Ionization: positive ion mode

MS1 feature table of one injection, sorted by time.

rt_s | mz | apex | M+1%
228 | 1764.449 | 3.7e1 | -
228 | 1745.482 | 2.3e1 | -
229 | 680.063 | 5.3e1 | -
229 | 445.161 | 4.1e1 | -
229 | 724.059 | 2.3e1 | -
229 | 338.545 | 2.8e1 | 32
229 | 986.297 | 2.4e1 | -
231 | 727.201 | 5.9e1 | -
231 | 933.256 | 3.0e1 | -
231 | 988.324 | 3.2e1 | -
231 | 600.117 | 2.8e1 | -
231 | 473.246 | 2.3e1 | -
231 | 605.136 | 2.1e1 | -
232 | 600.107 | 4.2e1 | -
233 | 1709.447 | 5.8e1 | -
233 | 1167.278 | 4.4e1 | -
233 | 1130.311 | 6.9e1 | -
233 | 1747.375 | 2.8e1 | -
234 | 177.056 | 3.5e1 | -
235 | 385.128 | 8.2e1 | 22
235 | 434.277 | 4.2e1 | -
236 | 1275.238 | 6.8e1 | 51
236 | 609.152 | 6.2e1 | -
236 | 627.156 | 3.7e1 | -
236 | 1243.292 | 3.2e1 | -
236 | 649.110 | 2.6e1 | -
236 | 349.141 | 2.7e1 | -
236 | 663.076 | 2.6e1 | -
237 | 787.203 | 6.4e1 | -
237 | 128.952 | 3.2e1 | -
238 | 640.777 | 3.3e1 | -
238 | 758.223 | 2.6e1 | -
241 | 186.958 | 2.4e1 | -
241 | 113.964 | 3.6e1 | -
242 | 610.261 | 6.2e1 | -
242 | 442.135 | 4.9e1 | -
242 | 401.156 | 3.3e1 | -
243 | 272.116 | 6.4e1 | -
243 | 660.803 | 3.9e1 | -
243 | 416.232 | 3.6e1 | -
243 | 618.070 | 6.5e1 | -
243 | 452.231 | 6.4e1 | -
243 | 592.114 | 5.9e1 | -
243 | 1748.367 | 5.3e1 | -
243 | 665.084 | 4.6e1 | -
243 | 591.610 | 3.1e1 | -
244 | 1715.447 | 5.6e1 | -
244 | 1717.457 | 2.6e1 | -
244 | 584.119 | 2.5e1 | -
244 | 445.109 | 6.4e1 | -
244 | 1750.423 | 2.8e1 | -
244 | 446.123 | 2.1e1 | -
245 | 568.323 | 8.7e1 | -
245 | 1523.314 | 3.0e1 | -
245 | 1294.196 | 8.4e1 | 100
246 | 1069.120 | 8.7e1 | -
246 | 434.018 | 7.3e1 | -
246 | 787.231 | 6.8e1 | -
246 | 293.067 | 5.2e1 | -
246 | 478.566 | 2.2e1 | -
246 | 581.146 | 4.3e1 | -
247 | 322.177 | 6.6e1 | -
247 | 840.075 | 3.0e1 | -
247 | 431.095 | 8.1e1 | -
247 | 610.267 | 6.0e1 | -
247 | 401.156 | 3.4e1 | -
248 | 151.040 | 6.2e1 | -
248 | 757.210 | 3.7e1 | -
248 | 447.088 | 3.3e1 | -
248 | 113.964 | 3.3e1 | -
248 | 169.050 | 3.0e1 | -
248 | 589.274 | 2.2e1 | -
249 | 773.195 | 7.7e1 | -
249 | 691.308 | 2.4e1 | -
249 | 691.987 | 1.9e1 | -
249 | 618.065 | 6.9e1 | -
249 | 619.078 | 5.0e1 | 39
249 | 1153.283 | 4.5e1 | 55
249 | 591.604 | 3.3e1 | -
249 | 330.555 | 2.5e1 | 52
250 | 592.109 | 6.6e1 | -
250 | 603.109 | 4.4e1 | -
250 | 1153.308 | 4.3e1 | -
250 | 1167.253 | 2.3e1 | -
250 | 659.097 | 2.0e1 | -
250 | 593.619 | 1.9e1 | -
250 | 589.142 | 1.9e1 | -
250 | 610.259 | 6.5e1 | -
250 | 1747.380 | 5.0e1 | -
250 | 664.073 | 4.7e1 | -
251 | 303.142 | 7.7e1 | -
251 | 665.090 | 3.1e1 | -
252 | 181.052 | 8.4e1 | -
252 | 463.211 | 2.3e1 | -
252 | 159.103 | 3.2e1 | -
253 | 577.161 | 3.4e1 | -
253 | 579.175 | 2.7e1 | -
253 | 598.179 | 6.6e1 | -
254 | 634.226 | 7.8e1 | -
254 | 581.149 | 2.6e1 | -
254 | 111.020 | 2.5e1 | -
254 | 635.215 | 2.5e1 | -
254 | 610.270 | 6.1e1 | -
254 | 493.139 | 2.7e1 | -
254 | 581.159 | 2.3e1 | -
256 | 235.548 | 2.0e1 | -
256 | 341.134 | 4.3e1 | -
257 | 563.217 | 6.7e1 | -
257 | 529.042 | 3.0e1 | -
257 | 186.955 | 2.5e1 | -
257 | 346.229 | 2.2e1 | -
258 | 1244.238 | 4.5e1 | 95
258 | 594.149 | 4.2e1 | -
258 | 536.228 | 6.7e1 | -
258 | 518.218 | 4.9e1 | -
258 | 141.960 | 3.3e1 | -
258 | 111.022 | 2.6e1 | -
258 | 537.221 | 2.0e1 | -
259 | 577.151 | 5.4e1 | -
259 | 435.225 | 3.6e1 | -
259 | 128.953 | 3.6e1 | -
259 | 612.158 | 2.2e1 | -
260 | 338.087 | 2.8e1 | -
261 | 186.958 | 2.5e1 | -
261 | 737.161 | 2.9e1 | -
262 | 579.165 | 5.5e1 | 45
262 | 742.206 | 4.8e1 | -
262 | 581.147 | 2.4e1 | -
262 | 612.174 | 2.1e1 | -
263 | 197.082 | 6.4e1 | -
263 | 396.102 | 2.8e1 | -
263 | 426.023 | 2.2e1 | -
263 | 337.060 | 8.1e1 | -
263 | 536.229 | 6.1e1 | -
263 | 518.218 | 5.9e1 | -
263 | 373.111 | 2.4e1 | -
263 | 147.045 | 2.0e1 | -
264 | 771.211 | 8.8e1 | 54
264 | 1513.385 | 5.5e1 | -
264 | 567.153 | 2.8e1 | -
264 | 143.110 | 2.8e1 | -
265 | 843.133 | 2.0e1 | -
265 | 1573.406 | 8.9e1 | -
265 | 629.181 | 6.5e1 | -
265 | 1302.260 | 4.3e1 | 86
265 | 790.692 | 3.0e1 | -
265 | 664.086 | 3.0e1 | -
265 | 657.169 | 2.2e1 | -
266 | 801.180 | 8.2e1 | -
266 | 785.192 | 5.4e1 | -
266 | 373.248 | 3.7e1 | -
266 | 1466.313 | 3.1e1 | -
266 | 219.101 | 7.9e1 | -
266 | 842.123 | 2.2e1 | -
267 | 804.421 | 3.7e1 | 78
267 | 804.095 | 2.9e1 | 153
268 | 805.101 | 2.0e1 | -
268 | 365.087 | 3.9e1 | -
269 | 578.163 | 2.0e1 | -
269 | 736.739 | 5.2e1 | 47
270 | 496.214 | 5.8e1 | -
270 | 737.413 | 4.1e1 | -
270 | 536.223 | 6.9e1 | 41
271 | 611.154 | 4.9e1 | -
271 | 715.141 | 3.7e1 | -
271 | 654.140 | 2.8e1 | -
271 | 686.146 | 2.6e1 | -
272 | 113.964 | 5.3e1 | -
272 | 682.127 | 3.8e1 | -
272 | 111.020 | 3.0e1 | -
272 | 235.182 | 2.0e1 | -
274 | 496.215 | 7.6e1 | -
274 | 128.952 | 4.3e1 | -
274 | 423.127 | 6.7e1 | -
275 | 623.236 | 2.5e1 | -
276 | 186.955 | 2.6e1 | -
276 | 789.220 | 3.1e1 | 52
278 | 163.134 | 5.1e1 | -
278 | 356.230 | 4.1e1 | -
278 | 363.137 | 3.9e1 | -
279 | 193.086 | 4.1e1 | -
279 | 369.120 | 4.1e1 | -
279 | 554.222 | 4.0e1 | -
279 | 669.161 | 7.8e1 | -
280 | 137.060 | 6.4e1 | -
280 | 468.234 | 2.5e1 | -
280 | 596.164 | 6.7e1 | -
280 | 609.176 | 6.5e1 | -
281 | 303.048 | 8.5e1 | -
281 | 165.055 | 7.8e1 | -
281 | 545.196 | 6.8e1 | -
281 | 423.126 | 6.2e1 | -
281 | 344.255 | 2.6e1 | -
281 | 857.187 | 2.4e1 | -
282 | 165.057 | 6.0e1 | -
282 | 540.240 | 5.8e1 | -
282 | 423.120 | 4.7e1 | -
282 | 561.164 | 2.7e1 | -
282 | 305.980 | 2.1e1 | -
282 | 313.145 | 5.6e1 | -
284 | 533.205 | 5.0e1 | -
285 | 831.234 | 6.9e1 | -
286 | 141.961 | 2.5e1 | -
286 | 623.231 | 3.6e1 | -
287 | 625.166 | 2.2e1 | -
287 | 578.159 | 4.2e1 | -
288 | 186.958 | 2.5e1 | -
289 | 503.196 | 2.3e1 | -
290 | 758.019 | 5.3e1 | 116
290 | 207.064 | 4.9e1 | -
291 | 855.149 | 6.1e1 | 50
291 | 678.092 | 2.8e1 | -
291 | 800.221 | 5.8e1 | -
291 | 833.214 | 5.1e1 | -
291 | 854.130 | 5.0e1 | -
291 | 1602.461 | 4.7e1 | -
291 | 1624.360 | 4.6e1 | -
291 | 815.195 | 3.5e1 | -
291 | 1626.365 | 2.5e1 | -
291 | 625.281 | 2.5e1 | -
291 | 596.162 | 2.2e1 | -
291 | 709.231 | 1.9e1 | -
292 | 763.190 | 7.9e1 | 47
292 | 177.056 | 7.6e1 | -
292 | 1572.428 | 6.0e1 | -
292 | 799.170 | 2.9e1 | 73
292 | 1594.358 | 6.4e1 | -
292 | 1595.338 | 5.9e1 | 93
292 | 1563.402 | 4.3e1 | -
292 | 797.659 | 3.1e1 | 126
292 | 1265.352 | 2.5e1 | -
292 | 1513.435 | 2.4e1 | -
293 | 1565.367 | 4.6e1 | -
293 | 827.144 | 3.7e1 | -
293 | 769.185 | 2.5e1 | -
293 | 782.663 | 2.5e1 | 116
293 | 1533.398 | 2.0e1 | -
293 | 785.188 | 4.7e1 | -
293 | 648.070 | 3.4e1 | -
293 | 809.162 | 3.2e1 | -
294 | 413.067 | 3.4e1 | -
294 | 787.200 | 2.2e1 | -
295 | 441.172 | 6.8e1 | -
295 | 677.167 | 6.7e1 | -
295 | 386.131 | 5.0e1 | -
295 | 625.171 | 3.7e1 | -
295 | 510.135 | 3.6e1 | -
295 | 626.298 | 3.0e1 | -
295 | 851.254 | 5.0e1 | -
295 | 463.120 | 4.5e1 | -
296 | 596.281 | 5.7e1 | -
296 | 565.155 | 2.5e1 | -
296 | 389.142 | 4.7e1 | -
296 | 130.967 | 4.4e1 | -
296 | 321.058 | 3.4e1 | -
296 | 141.961 | 3.2e1 | -
298 | 495.134 | 6.4e1 | 22
298 | 401.154 | 7.2e1 | 30
298 | 579.168 | 6.0e1 | -
298 | 742.215 | 3.5e1 | -
298 | 517.121 | 2.5e1 | -
299 | 182.191 | 6.9e1 | 21
299 | 331.157 | 3.9e1 | -
299 | 177.053 | 2.3e1 | -
300 | 624.274 | 5.6e1 | -
300 | 700.187 | 5.1e1 | -
300 | 831.230 | 2.6e1 | 62
301 | 207.103 | 4.0e1 | -
302 | 569.313 | 8.6e1 | -
302 | 209.152 | 7.0e1 | -
302 | 596.278 | 5.2e1 | -
302 | 189.095 | 3.5e1 | -
302 | 371.205 | 3.3e1 | -
302 | 534.207 | 2.5e1 | -
303 | 561.167 | 4.0e1 | -
303 | 545.194 | 3.4e1 | -
304 | 186.957 | 2.6e1 | -
304 | 589.188 | 5.5e1 | -
306 | 599.138 | 4.2e1 | -
306 | 127.040 | 2.7e1 | -
307 | 307.099 | 4.5e1 | -
307 | 351.071 | 3.0e1 | -
308 | 552.255 | 7.5e1 | -
308 | 130.967 | 4.3e1 | -
308 | 551.163 | 2.8e1 | -
309 | 141.959 | 3.4e1 | -
310 | 393.201 | 5.7e1 | -
310 | 793.206 | 3.7e1 | -
311 | 655.188 | 5.1e1 | -
311 | 799.161 | 3.5e1 | -
311 | 793.189 | 3.4e1 | -
311 | 588.322 | 3.2e1 | -
311 | 771.704 | 2.0e1 | -
311 | 336.185 | 5.1e1 | -
312 | 607.169 | 3.5e1 | -
312 | 477.283 | 5.5e1 | -
312 | 503.200 | 5.2e1 | -
312 | 297.220 | 4.8e1 | -
312 | 601.171 | 3.3e1 | 36
312 | 520.192 | 2.9e1 | -
314 | 416.264 | 7.4e1 | -
314 | 409.158 | 3.3e1 | -
314 | 778.267 | 3.3e1 | -
315 | 401.156 | 6.0e1 | -
315 | 743.249 | 4.4e1 | -
315 | 761.261 | 4.1e1 | -
315 | 105.032 | 3.4e1 | -
316 | 891.184 | 4.4e1 | -
316 | 149.026 | 3.2e1 | -
318 | 1500.381 | 3.1e1 | -
318 | 829.183 | 7.1e1 | -
318 | 757.203 | 7.0e1 | -
318 | 1242.393 | 3.6e1 | -
318 | 469.042 | 3.2e1 | -
319 | 1530.290 | 5.1e1 | 128
319 | 830.176 | 3.9e1 | -
319 | 469.048 | 3.7e1 | -
319 | 758.191 | 3.1e1 | -
319 | 509.130 | 2.5e1 | -
319 | 831.190 | 2.0e1 | -
319 | 771.225 | 7.0e1 | -
319 | 592.055 | 5.3e1 | -
319 | 955.254 | 4.8e1 | -
319 | 525.122 | 3.8e1 | -
319 | 999.246 | 2.9e1 | -
319 | 590.084 | 2.6e1 | -
320 | 689.207 | 2.9e1 | -
320 | 821.231 | 2.2e1 | -
320 | 845.202 | 3.5e1 | -
321 | 507.113 | 8.0e1 | 37
321 | 351.074 | 7.5e1 | -
321 | 113.966 | 4.0e1 | -
321 | 186.959 | 2.8e1 | -
321 | 133.102 | 8.0e1 | -
321 | 416.263 | 6.7e1 | 32
321 | 137.096 | 2.9e1 | -
321 | 209.156 | 2.4e1 | -
322 | 195.139 | 7.0e1 | -
322 | 149.134 | 3.7e1 | -
322 | 801.213 | 3.5e1 | -
322 | 130.967 | 4.5e1 | -
322 | 465.230 | 2.1e1 | -
324 | 835.262 | 8.3e1 | 50
324 | 520.232 | 7.3e1 | -
324 | 111.020 | 4.4e1 | -
325 | 186.955 | 2.5e1 | -
326 | 261.079 | 2.5e1 | -
328 | 141.958 | 2.4e1 | -
328 | 685.182 | 2.0e1 | -
329 | 491.116 | 6.4e1 | -
329 | 509.146 | 2.9e1 | -
329 | 392.258 | 2.6e1 | -
331 | 515.117 | 5.6e1 | -
331 | 829.209 | 3.1e1 | -
331 | 845.204 | 2.2e1 | -
331 | 773.253 | 4.9e1 | -
331 | 963.271 | 4.6e1 | -
332 | 771.217 | 7.4e1 | -
332 | 711.191 | 7.2e1 | -
332 | 964.252 | 2.1e1 | -
333 | 671.194 | 7.8e1 | -
333 | 653.181 | 2.2e1 | -
333 | 115.965 | 2.1e1 | -
334 | 835.266 | 5.9e1 | -
335 | 317.245 | 5.1e1 | 22
335 | 635.289 | 4.6e1 | -
335 | 435.273 | 2.0e1 | -
336 | 494.131 | 2.3e1 | -
336 | 431.169 | 3.3e1 | -
336 | 141.958 | 3.1e1 | -
337 | 741.221 | 5.7e1 | -
338 | 681.188 | 1.9e1 | -
339 | 130.966 | 4.6e1 | -
339 | 519.256 | 3.5e1 | -
339 | 861.222 | 1.9e1 | -
340 | 997.297 | 2.2e1 | -
341 | 743.248 | 4.8e1 | -
341 | 209.080 | 1.9e1 | -
341 | 589.156 | 3.4e1 | -
342 | 431.192 | 2.7e1 | -
343 | 741.211 | 5.5e1 | -
343 | 112.015 | 2.0e1 | -
343 | 711.193 | 8.9e1 | 34
343 | 493.130 | 6.3e1 | -
343 | 775.269 | 3.3e1 | -
347 | 330.077 | 3.1e1 | -
347 | 456.238 | 2.2e1 | -
348 | 847.242 | 2.3e1 | -
348 | 141.961 | 3.1e1 | -
348 | 581.137 | 2.8e1 | -
349 | 635.289 | 3.8e1 | -
349 | 580.142 | 6.7e1 | -
349 | 1572.129 | 3.9e1 | -
349 | 1301.199 | 2.8e1 | -
350 | 407.172 | 3.5e1 | -
351 | 741.220 | 2.4e1 | -
353 | 329.982 | 7.1e1 | -
353 | 121.029 | 4.9e1 | -
353 | 401.138 | 2.1e1 | -
354 | 171.150 | 2.2e1 | -
